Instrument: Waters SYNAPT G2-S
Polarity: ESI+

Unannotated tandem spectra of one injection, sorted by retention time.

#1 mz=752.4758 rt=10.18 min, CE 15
strong (>30%): 724.124 752.477
medium (5-30%): 549.342 586.342 618.188 620.397 624.054 644.053 659.411 684.664 686.104 694.757 699.779 713.197 721.454 723.943 725.559 726.613 726.842 727.970 731.964 733.739 738.673 739.220 739.261 741.126 741.472 741.621 742.991 743.176 745.478 746.915 748.144

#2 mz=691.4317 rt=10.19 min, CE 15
strong (>30%): 691.437
medium (5-30%): 518.813 539.665 547.491 548.479 562.010 603.565 623.808 652.390 652.958 653.072 657.905 666.211 667.420 676.835 677.622 677.690 678.416 680.752 682.163 682.285 682.606 684.715 686.923

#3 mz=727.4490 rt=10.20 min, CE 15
strong (>30%): 727.449
medium (5-30%): 89.060 513.317 519.312 546.500 563.343 629.372 678.923 679.669 694.850 697.439 698.041 699.769 702.431 703.240 707.575 709.431 714.582 717.491 718.434 719.437

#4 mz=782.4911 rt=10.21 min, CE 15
strong (>30%): 184.074 782.490
medium (5-30%): 89.060 409.251 417.250 473.815 512.322 609.005 644.895 663.571 665.420 675.416 692.663 717.221 733.627 750.258 750.480 755.811 756.522 759.302 767.980 768.713 770.496 772.912 773.156 774.068 780.771

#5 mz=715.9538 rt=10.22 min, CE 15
strong (>30%): 715.950
medium (5-30%): 89.059 101.061 109.075 403.230 462.329 482.691 494.068 497.297 505.300 514.304 518.321 537.326 555.839 597.038 603.373 611.382 615.078 623.700 626.111 640.650 644.963 652.847 665.741 671.622 674.397 683.434 686.576 696.257 696.418 702.644 705.574

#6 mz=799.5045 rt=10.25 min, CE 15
strong (>30%): 776.477 799.503
medium (5-30%): 445.288 490.746 505.315 527.304 533.167 578.494 585.619 621.055 723.128 728.993 741.651 749.460 759.489 760.642 768.588 769.750 773.160 779.678 779.986 782.729 786.904 789.317 789.617 790.661 791.496

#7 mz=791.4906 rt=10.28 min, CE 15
strong (>30%): 89.060 493.497 751.073 767.642 791.487
medium (5-30%): 133.089 635.397 645.252 645.915 704.743 716.718 722.861 723.848 740.123 761.469 764.501 768.970 772.469 773.296 777.094 781.483 782.983 785.801

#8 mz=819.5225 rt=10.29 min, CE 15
strong (>30%): 778.507 819.513
medium (5-30%): 495.301 578.352 583.867 588.056 665.009 721.165 736.258 736.495 737.153 743.057 758.141 782.482 785.880 794.919 797.647 799.749 802.354 804.759 806.643 817.485 817.928

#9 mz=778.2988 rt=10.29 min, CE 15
strong (>30%): 89.060 554.659 573.067 619.141 660.293 687.273 697.453 731.208 736.673 741.464 747.263 752.883 753.098 753.970 757.799 763.969 765.462 767.479 767.805 767.841 773.482 778.304

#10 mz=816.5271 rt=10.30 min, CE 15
strong (>30%): 315.182 543.981 622.616 753.074 756.475 775.644 778.235 778.300 782.501 782.684 782.995 786.733 787.997 790.147 792.458 793.495 795.969 798.514 798.666 802.304 803.104 803.295 804.518 809.476 809.768 815.019

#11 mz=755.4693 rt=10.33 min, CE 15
strong (>30%): 727.118 729.672 743.617 745.455 755.471
medium (5-30%): 388.235 423.456 477.251 676.715 683.425 690.732 693.451 699.930 700.631 709.045 711.019 712.267 714.315 721.442 730.162 736.228 737.203 739.962 740.465 741.252 741.285 741.979 743.138 745.052 753.862 753.880

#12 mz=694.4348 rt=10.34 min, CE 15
strong (>30%): 694.438
medium (5-30%): 426.265 442.766 445.284 446.263 460.952 555.344 558.671 560.364 577.113 589.154 595.349 604.571 616.698 621.665 664.570 677.210 680.116 682.421 682.593 683.232 683.428 684.327 686.563 690.364 692.773

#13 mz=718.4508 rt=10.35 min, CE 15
strong (>30%): 89.060 109.078 389.232 431.280 495.313 573.688 582.950 611.377 617.046 660.750 666.163 673.577 675.431 680.416 685.418 689.935 695.095 696.487 701.146 703.302 703.429 703.654 706.434 706.839 708.143

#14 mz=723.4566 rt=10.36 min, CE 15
strong (>30%): 723.461
medium (5-30%): 440.255 448.778 556.766 571.043 595.795 668.129 686.495 688.931 694.918 695.428 701.297 702.435 704.730 704.760 705.429 706.426 706.917 708.707 709.641 709.776 711.187 711.778 711.850 711.997 712.271 713.242 714.006 716.292 717.705

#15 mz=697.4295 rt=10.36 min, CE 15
strong (>30%): 511.301 680.439 697.425
medium (5-30%): 89.059 473.453 473.476 490.179 519.464 520.993 538.346 540.325 632.651 649.675 651.614 655.259 660.199 672.413 675.578 681.415 682.116 685.259 685.751 685.823 686.238 686.678 687.757 687.933 688.180 688.573 690.034

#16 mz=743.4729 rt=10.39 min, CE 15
strong (>30%): 558.206 709.087 718.954 719.114 724.700 729.736 729.861 734.116 743.475
medium (5-30%): 89.062 414.003 469.381 510.294 587.359 621.347 700.791 719.949 721.784 723.425 727.956 733.500 733.600 734.432 736.876 737.319

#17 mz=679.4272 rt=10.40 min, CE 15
strong (>30%): 159.848 372.726 449.264 456.277 460.290 490.658 492.298 495.560 509.318 514.970 545.841 551.601 560.200 576.882 578.926 596.606 605.884 627.894 628.721 638.563 642.053 665.415 665.434 665.618 667.921 669.418 670.082 670.257 670.409 670.735 670.756 672.424 677.672 677.746 679.421 679.436

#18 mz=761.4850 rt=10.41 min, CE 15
strong (>30%): 761.478
medium (5-30%): 184.075 587.362 636.819 677.426 721.181 726.019 726.847 727.071 731.893 734.142 748.635 754.096 754.906 758.405 758.550 759.876 759.977

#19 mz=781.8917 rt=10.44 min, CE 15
strong (>30%): 89.061 184.073 457.449 513.319 523.993 613.184 635.097 679.733 705.595 732.454 738.138 744.262 744.664 746.112 747.463 753.274 755.887 756.719 757.471 757.966 760.966 762.699 765.094 767.676 768.084 768.830 770.872 771.474

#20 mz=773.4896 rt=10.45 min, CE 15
strong (>30%): 773.484
medium (5-30%): 392.895 442.889 688.438 711.315 725.810 730.959 741.826 742.598 744.752 745.060 747.902 748.352 753.258 753.459 756.105 761.472 761.840 763.624 763.940 766.554 771.479 771.686

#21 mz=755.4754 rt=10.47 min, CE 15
strong (>30%): 184.075 518.338 682.933 698.706 710.682 728.951 731.959 740.238 741.662 743.623 744.063 744.281 750.813 755.476
medium (5-30%): 515.297 519.303 592.088 626.161 687.933 697.447 705.290 712.844 725.319 730.728 732.006 732.104 736.302 739.308 740.983 744.479 746.475 749.082 749.334

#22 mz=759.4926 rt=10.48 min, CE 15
strong (>30%): 184.075 448.286 533.539 577.519 665.406 665.652 697.189 710.162 732.460 740.438 749.639
medium (5-30%): 397.243 526.324 593.855 603.383 619.172 648.516 697.974 716.688 718.948 727.046 729.444 734.320 747.417 749.789 750.470 750.957 753.552

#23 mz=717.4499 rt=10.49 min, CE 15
strong (>30%): 418.909 429.258 460.540 512.921 533.332 553.460 568.367 573.644 575.359 583.688 601.743 607.380 641.400 665.970 670.397 673.144 687.608 692.865 697.279 700.168 700.655 706.011 706.446 707.706 709.710 709.726

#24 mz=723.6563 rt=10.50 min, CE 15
strong (>30%): 723.662
medium (5-30%): 417.250 552.834 554.350 563.350 588.226 602.869 615.576 667.444 672.716 679.681 680.268 685.833 689.020 691.139 693.775 694.605 695.257 696.274 697.262 697.936 702.590 710.227 711.624 711.951 714.442 715.799 716.028 716.472 719.803 722.152

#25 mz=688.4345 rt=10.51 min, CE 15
strong (>30%): 688.431
medium (5-30%): 89.060 360.732 394.734 418.253 432.759 503.327 529.320 561.067 601.359 611.277 614.358 625.641 639.386 651.066 667.924 673.564 674.037 677.028 677.747 677.825 679.920 680.256 680.410 682.150 682.431 685.083

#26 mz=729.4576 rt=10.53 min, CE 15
strong (>30%): 585.355 647.417 705.864 709.276 712.780 718.939 721.882 729.453
medium (5-30%): 547.073 576.043 641.377 665.242 670.924 680.211 694.434 694.938 697.436 698.237 702.744 702.756 714.286 715.864 721.460 723.016 725.464 726.181 726.296

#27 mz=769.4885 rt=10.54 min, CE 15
strong (>30%): 483.975 500.295 574.972 605.893 634.908 657.740 665.300 710.320 720.119 724.224 735.458 735.473 738.258 745.269 750.840 752.005 752.746 753.276 754.100 755.881 756.069 756.083 756.265 756.955 759.262 769.484
medium (5-30%): 533.001 670.583 743.221 758.874

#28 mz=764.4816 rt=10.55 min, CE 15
strong (>30%): 764.486
medium (5-30%): 416.261 523.572 574.689 627.400 671.749 677.022 695.411 703.222 715.460 716.622 722.135 735.257 735.773 736.291 736.560 740.615 743.453 747.852 749.478 750.666 750.804 751.153 752.655 752.678 753.065 753.148 754.162 755.972 756.213

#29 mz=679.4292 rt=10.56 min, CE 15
strong (>30%): 179.117 421.242 480.957 498.306 519.316 525.302 529.086 534.810 543.326 568.678 570.328 582.363 583.004 609.577 621.628 622.365 636.195 645.602 648.729 650.231 651.234 663.686 666.073 666.411 666.673 667.418 668.610 668.824 669.871 670.619 670.753 674.798 676.418 679.422 679.439
medium (5-30%): 670.408

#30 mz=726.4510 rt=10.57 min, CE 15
strong (>30%): 726.454
medium (5-30%): 484.905 490.062 589.563 653.906 656.002 667.641 671.999 678.856 687.787 689.443 691.842 692.020 692.259 693.137 697.833 699.642 702.518 705.268 708.276 711.928 714.294 714.856 715.632 715.869 716.622 718.305 718.961 718.996 723.966 724.448

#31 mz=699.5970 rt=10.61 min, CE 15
strong (>30%): 323.917 373.234 447.098 461.280 493.296 496.904 511.322 540.575 541.810 599.402 616.651 616.891 648.791 658.238 658.595 668.401 671.342 675.404 675.852 676.283 685.633 685.642 685.837 685.849 687.818 688.427 688.725 689.419 689.940 690.430 690.831 690.948 691.182 693.279 695.936 698.043

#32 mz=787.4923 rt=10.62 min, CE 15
strong (>30%): 578.882 606.041 672.182 680.605 748.806 753.278 756.084 764.201 766.153 770.503 773.096 775.814 776.472 787.504
medium (5-30%): 213.108 529.660 548.988 587.709 640.897 695.176 702.926 715.937 741.262 755.867 760.484 766.942 769.477 773.261 773.304 775.301

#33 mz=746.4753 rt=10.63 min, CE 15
strong (>30%): 89.060 365.367 414.410 483.288 560.574 571.767 616.381 625.392 651.078 654.063 671.233 688.863 692.476 697.448 701.599 715.475 726.741 733.299 735.274 735.652 737.017 737.261 741.459 746.483

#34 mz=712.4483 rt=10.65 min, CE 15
strong (>30%): 712.445
medium (5-30%): 405.031 479.696 498.989 586.846 656.611 658.410 660.668 671.864 679.427 682.568 682.584 683.207 686.413 689.173 690.849 695.178 697.839 700.447 703.301 704.605 710.778

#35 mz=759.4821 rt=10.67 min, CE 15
strong (>30%): 184.074 759.484
medium (5-30%): 86.097 125.001 185.077 600.429 637.249 723.446 726.276 730.959 736.786 744.476 747.059 748.473 750.015
weak (<5%): 623.100 696.646 727.260 731.457 738.650 742.340 745.482 749.650 751.636

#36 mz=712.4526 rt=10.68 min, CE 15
strong (>30%): 661.689 685.310 712.445
medium (5-30%): 389.222 497.565 507.174 534.078 539.341 584.157 621.563 623.379 648.063 651.649 680.424 683.139 684.706 685.288 687.354 699.424 700.042 702.091 702.110 703.139 704.821

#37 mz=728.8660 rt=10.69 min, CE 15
strong (>30%): 133.086 474.792 478.540 547.353 548.075 549.350 562.737 567.686 592.554 606.699 609.184 621.404 636.068 644.616 661.655 679.897 688.892 697.632 698.931 699.608 703.042 704.780 708.457 708.766 711.570 712.497 712.940 713.791 718.572 718.657 718.850 719.760 722.447

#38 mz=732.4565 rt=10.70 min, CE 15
strong (>30%): 493.110 684.564 704.444 707.252 709.872 712.594 717.870 721.282 721.438 721.613 727.366 728.117 732.452
medium (5-30%): 173.156 425.932 479.957 560.593 563.535 594.692 659.898 688.685 700.002 700.042 701.454 706.943 710.425 718.256 721.046 721.955 730.139

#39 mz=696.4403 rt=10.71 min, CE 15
strong (>30%): 90.067 449.941 461.265 471.037 499.305 519.536 555.616 563.849 591.384 603.392 606.027 627.894 629.905 653.428 654.249 658.410 663.765 665.241 670.103 674.109 675.928 678.708 679.421 680.793 682.097 682.591 684.545 685.273 686.845 688.427 688.691 690.803

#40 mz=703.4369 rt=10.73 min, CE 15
strong (>30%): 677.168 703.438
medium (5-30%): 89.059 227.217 370.217 416.503 433.262 456.278 472.203 511.326 543.916 559.840 560.739 562.677 566.331 577.686 589.220 607.372 617.651 632.706 665.252 667.588 667.630 669.170 677.592 679.919 683.232 684.560 688.842 689.932 690.137 692.121 692.764 693.146
